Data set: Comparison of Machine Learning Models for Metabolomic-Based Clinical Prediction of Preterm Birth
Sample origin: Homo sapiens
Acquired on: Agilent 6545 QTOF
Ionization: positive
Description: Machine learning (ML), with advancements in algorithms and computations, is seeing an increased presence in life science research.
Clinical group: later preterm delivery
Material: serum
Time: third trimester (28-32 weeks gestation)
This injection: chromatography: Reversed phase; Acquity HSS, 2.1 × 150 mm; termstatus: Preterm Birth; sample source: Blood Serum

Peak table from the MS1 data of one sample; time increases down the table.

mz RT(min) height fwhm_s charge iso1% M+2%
263.125 6.83 2.8e2 5 - - -
214.917 6.84 3.8e2 32 - - -
90.008 6.84 2.9e2 4 - - -
277.140 6.86 2.9e2 6 - - -
184.003 6.86 3.2e2 7 - - -
448.263 6.87 4.8e2 10 2 60 -
356.881 6.87 4.4e2 96 - - -
470.276 6.87 4.1e2 8 - - -
327.177 6.87 5.9e2 5 - - -
112.956 6.87 2.7e2 2 - - -
205.120 6.88 1.3e3 4 - - -
315.177 6.88 8.3e2 4 - - -
70.991 6.88 4.3e2 8 - - -
389.214 6.88 4.1e2 2 - - -
492.288 6.89 2.9e2 6 - - -
167.013 6.89 3.0e2 5 - - -
195.138 6.90 1.0e3 6 - - -
301.197 6.90 9.4e2 6 - - -
146.980 6.90 3.3e2 5 - - -
230.175 6.91 4.7e2 6 - - -
184.003 6.91 3.8e2 4 - - -
259.054 6.91 3.4e2 2 - - -
203.128 6.92 4.9e2 2 - - -
293.171 6.92 3.2e2 3 - - -
212.019 6.92 1.3e3 3 - - -
132.549 6.92 9.0e2 4 - - -
271.151 6.92 8.1e2 4 - - -
157.122 6.92 7.4e2 3 - - -
153.091 6.92 5.3e2 3 - - -
326.051 6.92 4.8e2 3 - - -
107.085 6.92 3.2e2 2 - - -
142.056 6.93 6.0e2 4 - - -
449.211 6.93 5.1e2 2 - - -
282.101 6.93 4.3e2 4 - - -
222.101 6.93 4.2e2 2 - - -
112.036 6.93 3.9e2 3 - - -
125.096 6.93 8.9e2 3 - - -
287.079 6.93 4.1e2 2 - - -
198.185 6.93 3.8e2 4 - - -
249.145 6.94 6.1e2 5 - - -
251.161 6.94 4.1e2 8 - - -
223.094 6.95 9.2e2 4 - - -
241.119 6.95 6.0e2 3 - - -
295.151 6.95 3.8e2 10 - - -
339.140 6.95 2.8e2 4 - - -
158.154 6.95 3.9e2 3 - - -
238.148 6.95 3.4e2 4 - - -
192.942 6.95 3.3e2 2 - - -
323.145 6.96 3.4e2 9 - - -
423.197 6.96 3.2e2 3 - - -
279.039 6.98 4.8e2 4 - - -
313.160 6.99 3.3e2 4 - - -
193.120 7.00 5.0e2 5 - - -
124.087 7.00 3.4e2 7 - - -
243.940 7.00 2.7e2 3 - - -
209.151 7.01 5.1e2 5 - - -
265.104 7.01 4.7e2 3 - - -
182.984 7.01 3.8e2 6 - - -
943.988 7.02 3.3e2 12 - - -
231.907 7.02 3.0e2 6 - - -
237.109 7.02 4.5e2 4 - - -
167.013 7.03 3.4e2 13 - - -
90.976 7.03 3.3e2 2 - - -
253.140 7.03 5.2e2 11 - - -
104.008 7.03 3.8e2 14 - - -
90.008 7.03 2.6e2 5 - - -
186.149 7.04 4.8e2 3 - - -
249.108 7.04 3.0e2 2 - - -
283.151 7.04 3.8e2 3 - - -
236.162 7.05 7.2e2 9 - - -
448.295 7.05 4.9e2 6 - - -
192.942 7.05 2.4e2 2 - - -
233.114 7.05 6.2e2 9 - - -
261.109 7.06 6.7e2 3 - - -
339.141 7.06 3.0e2 2 - - -
145.035 7.07 4.5e2 41 - - -
313.197 7.07 2.8e2 2 - - -
122.964 7.08 5.5e2 92 - - -
277.921 7.08 3.7e2 22 - - -
292.150 7.08 3.2e2 3 - - -
623.395 7.08 6.2e2 10 - - -
124.087 7.08 3.4e2 12 - - -
291.120 7.09 3.5e2 2 - - -
253.104 7.09 6.3e2 3 - - -
356.881 7.09 4.3e2 13 - - -
251.125 7.09 4.2e2 12 - - -
106.004 7.09 3.0e2 9 - - -
124.964 7.09 2.9e2 4 - - -
367.218 7.10 5.3e2 11 - - -
219.099 7.11 3.7e2 2 - - -
110.008 7.11 3.3e2 4 - - -
231.907 7.11 3.0e2 7 - - -
293.171 7.11 3.0e2 9 - - -
535.344 7.11 4.2e2 7 - - -
667.422 7.12 6.7e2 10 - - -
579.370 7.12 5.1e2 10 - - -
253.177 7.13 6.5e2 4 - - -
90.976 7.13 3.1e2 6 - - -
341.193 7.14 8.5e2 5 - - -
490.296 7.14 5.5e2 5 - - -
130.966 7.14 2.4e2 2 - - -
411.747 7.15 3.4e2 8 - - -
145.065 7.15 5.2e2 3 - - -
163.075 7.16 1.2e3 4 - - -
389.232 7.16 7.2e2 9 - - -
142.041 7.16 4.0e2 2 - - -
184.986 7.16 2.7e2 3 - - -
185.057 7.16 3.1e2 2 - - -
711.448 7.17 4.3e2 8 - - -
433.258 7.18 7.7e2 8 - - -
125.096 7.18 4.4e2 2 - - -
103.955 7.18 2.4e2 6 - - -
398.109 7.18 6.8e2 3 - - -
593.325 7.18 6.6e2 3 - - -
376.126 7.18 5.4e2 3 - - -
171.101 7.18 4.4e2 4 - - -
404.125 7.18 3.7e2 2 - - -
185.569 7.18 3.4e2 2 - - -
227.059 7.19 1.2e3 3 - - -
571.343 7.19 9.6e2 2 - - -
411.245 7.19 8.5e2 8 - - -
359.137 7.19 8.0e2 4 - - -
455.271 7.19 6.8e2 10 - - -
239.163 7.19 5.2e2 4 - - -
294.159 7.19 5.2e2 3 - - -
169.594 7.19 3.2e2 2 - - -
382.143 7.19 8.7e2 4 - - -
477.285 7.19 5.4e2 10 - - -
328.096 7.19 5.1e2 3 - - -
158.154 7.20 5.5e2 3 - - -
301.198 7.20 4.8e2 12 - - -
254.248 7.20 4.5e2 2 - - -
320.151 7.20 4.4e2 3 - - -
499.297 7.20 4.2e2 10 - - -
433.760 7.20 4.2e2 6 - - -
124.964 7.20 3.0e2 4 - - -
626.351 7.20 2.9e2 2 - - -
455.772 7.21 3.7e2 6 - - -
373.218 7.21 6.5e2 6 - - -
477.785 7.21 3.3e2 4 - - -
521.311 7.21 3.1e2 7 - - -
466.315 7.22 5.6e2 3 - - -
181.086 7.23 5.9e2 5 - - -
223.096 7.23 5.2e2 4 - - -
252.634 7.23 4.1e2 3 - - -
146.980 7.23 3.5e2 28 - - -
251.161 7.23 3.4e2 14 - - -
488.298 7.23 6.5e2 3 - - -
217.119 7.24 5.4e2 5 - - -
261.145 7.24 5.1e2 12 - - -
243.941 7.24 2.7e2 4 - - -
122.097 7.25 4.3e2 21 - - -
127.112 7.25 8.9e2 4 - - -
219.159 7.25 8.0e2 4 - - -
309.166 7.25 5.5e2 14 - - -
263.123 7.25 5.4e2 6 - - -
285.166 7.25 2.7e2 6 - - -
131.002 7.26 1.4e3 4 - - -
238.133 7.26 1.3e3 3 - - -
172.028 7.26 6.8e2 4 - - -
150.072 7.26 5.0e2 3 - - -
170.083 7.26 4.8e2 3 - - -
313.096 7.26 4.6e2 3 - - -
188.000 7.26 4.2e2 3 - - -
277.140 7.26 3.4e2 2 - - -
320.101 7.26 1.0e3 3 - - -
327.140 7.26 8.7e2 7 - - -
291.156 7.26 4.1e2 8 - - -
90.976 7.26 3.1e2 5 - - -
175.080 7.26 3.1e2 2 - - -
109.101 7.26 3.0e2 1 - - -
445.276 7.27 5.2e2 7 - - -
167.143 7.27 3.3e2 3 - - -
345.223 7.29 9.4e2 8 - - -
209.115 7.29 5.8e2 5 - - -
182.985 7.29 3.0e2 3 - - -
145.035 7.30 3.5e2 6 - - -
389.249 7.31 8.6e2 12 - - -
265.177 7.31 7.5e2 9 - - -
943.989 7.31 3.1e2 7 - - -
184.986 7.32 2.8e2 8 - - -
247.130 7.32 2.6e2 3 - - -
185.154 7.33 3.5e2 2 - - -
124.964 7.33 3.1e2 9 - - -
184.003 7.34 3.8e2 25 - - -
477.300 7.34 3.9e2 10 - - -
214.918 7.34 3.6e2 12 - - -
110.009 7.34 3.3e2 8 - - -
167.143 7.34 3.3e2 3 - - -
213.146 7.35 1.4e3 4 - - -
351.177 7.35 6.2e2 5 - - -
231.907 7.35 3.2e2 7 - - -
167.013 7.35 3.7e2 8 - - -
163.075 7.35 3.6e2 2 - - -
239.126 7.36 3.4e2 4 - - -
271.049 7.37 6.7e2 3 - - -
433.275 7.37 5.7e2 12 - - -
243.055 7.37 4.8e2 3 - - -
356.881 7.37 4.0e2 59 - - -
265.140 7.37 3.8e2 6 - - -
